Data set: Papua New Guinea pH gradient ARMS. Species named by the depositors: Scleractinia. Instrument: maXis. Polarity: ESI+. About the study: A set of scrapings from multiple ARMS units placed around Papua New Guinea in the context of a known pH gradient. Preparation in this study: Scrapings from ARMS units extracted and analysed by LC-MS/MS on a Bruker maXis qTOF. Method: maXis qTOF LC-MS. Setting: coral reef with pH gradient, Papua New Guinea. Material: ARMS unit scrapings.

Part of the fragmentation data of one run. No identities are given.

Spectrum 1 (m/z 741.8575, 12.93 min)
{"m_z": [226.9520,401.9401,336.9236,430.9128,200.9501,294.9431,404.9108,265.9633,362.9294,227.9534],
 "h": [100.0,50.1,35.0,33.2,27.9,24.7,24.7,23.6,18.3,17.2]}

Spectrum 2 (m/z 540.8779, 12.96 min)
{"m_z": [200.9517,197.9824,226.9516,158.9636,366.9204,181.9568,269.9931,362.9322,205.0838,200.9832],
 "h": [100.0,50.7,39.9,32.1,24.3,23.6,22.3,22.3,22.0,20.6]}

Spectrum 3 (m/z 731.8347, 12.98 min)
{"m_z": [226.9515,362.9243,158.9632,243.9414,135.1150,216.9225,265.9679,397.0404,553.4706,352.8939],
 "h": [100.0,31.2,29.9,29.3,20.7,20.4,19.8,19.8,19.4,19.1]}

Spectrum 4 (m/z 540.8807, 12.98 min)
{"m_z": [200.9511,226.9532,243.9458,158.9635,106.9505,197.9718,107.9780,350.8038,90.9740,159.9610],
 "h": [100.0,38.4,29.4,23.5,16.2,15.5,15.1,14.6,14.4,13.9]}

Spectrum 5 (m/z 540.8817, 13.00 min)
{"m_z": [200.9530,447.9039,336.9287,227.9503,226.9506,265.9592,270.9765,294.9423,539.3746,268.9413],
 "h": [100.0,36.9,32.6,29.5,28.8,24.7,20.4,18.3,17.1,15.0]}

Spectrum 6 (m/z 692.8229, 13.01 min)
{"m_z": [226.9500,158.9633,216.9252,352.8959,218.9264,336.9316,362.9387,540.8896,227.9602,336.9609],
 "h": [100.0,31.5,18.6,18.6,17.1,15.8,12.9,12.0,11.3,10.8]}

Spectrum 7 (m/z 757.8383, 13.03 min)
{"m_z": [226.9524,362.9288,420.8903,608.8763,294.9376,158.9653,537.9196,430.9119,214.9645,242.9179],
 "h": [100.0,45.5,34.7,30.5,29.1,28.4,26.6,25.1,21.6,18.6]}

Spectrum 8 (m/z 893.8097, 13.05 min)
{"m_z": [226.9528,430.9136,692.8364,566.8846,760.8165,702.8976,624.8481,295.9421,702.8365,378.8912],
 "h": [100.0,57.9,22.9,21.3,20.8,19.7,19.2,18.9,17.1,16.3]}

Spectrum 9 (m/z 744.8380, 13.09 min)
{"m_z": [472.9064,404.9173,226.9512,540.8865,158.9650,336.9287,242.9237,430.9027,362.9213,702.8417],
 "h": [100.0,61.7,54.2,46.3,39.5,36.9,32.1,26.6,19.5,17.0]}

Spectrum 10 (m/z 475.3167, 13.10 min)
{"m_z": [158.9674,200.9511,135.0044,132.9881,472.7591,371.0720,205.0922,238.0139,359.2484,416.3522],
 "h": [100.0,83.0,80.2,53.8,53.8,51.9,51.0,50.0,48.1,47.2]}

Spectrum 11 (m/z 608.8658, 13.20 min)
{"m_z": [200.9772,226.9780,362.9735,242.9559,336.9677,106.9628,404.9649,244.9539,294.9757,174.9574],
 "h": [100.0,46.5,23.9,20.9,20.1,12.3,11.5,8.7,8.7,8.3]}

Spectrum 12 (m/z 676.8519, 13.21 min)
{"m_z": [200.9770,158.9860,336.9660,226.9786,430.9601,242.9558,362.9653,446.9590,635.9515,498.9604],
 "h": [100.0,54.3,52.3,39.5,22.0,19.8,14.7,13.6,12.6,11.4]}

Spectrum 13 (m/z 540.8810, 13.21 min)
{"m_z": [200.9759,226.9805,310.9659,158.9806,242.9570,336.9712,238.9398,322.9756,362.9594,378.9504],
 "h": [100.0,35.5,19.1,15.8,11.2,11.1,7.9,6.8,6.8,6.1]}

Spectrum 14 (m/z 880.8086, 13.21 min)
{"m_z": [226.9777,472.9537,336.9630,362.9681,540.9468,430.9694,242.9490,475.0025,158.9821,473.9650],
 "h": [100.0,59.8,51.0,33.6,32.3,31.7,30.0,24.8,23.8,21.8]}

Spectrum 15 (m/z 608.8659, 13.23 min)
{"m_z": [200.9990,227.0017,337.0058,159.0005,311.0038,363.0111,310.9984,243.9950,379.0031,335.1728],
 "h": [100.0,32.8,11.9,10.1,7.0,6.7,6.6,5.7,5.7,5.5]}

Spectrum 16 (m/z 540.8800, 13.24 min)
{"m_z": [200.9995,159.0016,227.0047,174.9792,337.0132,221.9982,288.9899,465.9412,220.9875,398.3298],
 "h": [100.0,31.6,30.1,17.7,13.6,10.2,9.3,9.2,8.4,8.3]}

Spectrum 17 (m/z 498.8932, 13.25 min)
{"m_z": [158.9823,226.9787,90.9891,366.9200,227.9843,294.9767,220.9643,289.9663,146.9922,65.0859],
 "h": [100.0,70.2,13.5,6.3,5.9,5.7,5.0,4.7,4.6,4.5]}

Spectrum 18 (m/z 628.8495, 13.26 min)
{"m_z": [288.9559,220.9634,226.9776,486.9166,158.9820,424.9433,356.9550,289.9539,290.9500,298.9553],
 "h": [100.0,25.7,15.7,8.1,8.1,6.8,6.5,5.6,5.2,5.2]}

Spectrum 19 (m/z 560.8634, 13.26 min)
{"m_z": [288.9564,220.9622,158.9823,350.9282,194.9515,289.9577,226.9782,216.9428,200.9765,462.9028],
 "h": [100.0,61.3,20.8,15.1,9.3,9.0,8.9,6.9,6.8,6.6]}

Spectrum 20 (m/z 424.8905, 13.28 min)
{"m_z": [220.9348,250.9516,214.9167,90.9763,296.1985,186.9185,300.9268,204.9523,238.9417,288.9268],
 "h": [100.0,23.5,20.7,19.4,13.3,12.3,11.5,11.2,10.4,10.4]}

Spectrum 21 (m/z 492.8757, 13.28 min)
{"m_z": [220.9341,288.9228,158.9639,289.9194,222.9386,350.8918,440.8565,346.9075,217.8245,226.9547],
 "h": [100.0,52.6,32.8,16.0,13.1,9.9,9.6,9.0,8.1,7.8]}

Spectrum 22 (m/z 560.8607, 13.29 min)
{"m_z": [288.9232,220.9339,158.9639,106.9524,235.0964,282.9030,416.8698,214.9146,337.9035,360.9966],
 "h": [100.0,75.0,21.6,15.5,13.2,13.0,12.6,12.0,12.0,11.8]}

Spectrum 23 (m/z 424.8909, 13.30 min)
{"m_z": [220.9328,214.9170,282.9042,250.9378,232.9342,194.9340,158.9225,226.9430,332.2203,340.8796],
 "h": [100.0,45.7,39.1,32.4,23.8,22.9,19.9,18.9,18.5,17.6]}

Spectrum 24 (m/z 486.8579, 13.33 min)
{"m_z": [220.9299,214.9160,232.9308,350.8886,329.8653,332.8831,221.9344,289.8842,300.9302,331.8345],
 "h": [100.0,46.3,37.5,33.3,31.9,28.7,26.9,25.5,25.5,25.0]}

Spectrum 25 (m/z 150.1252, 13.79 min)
{"m_z": [135.1042,134.0971,150.1277,120.0810,136.1084,121.0833,106.0636,122.0989,119.0715,104.0558],
 "h": [100.0,51.5,27.2,19.3,10.8,9.2,7.4,3.4,3.3,2.6]}
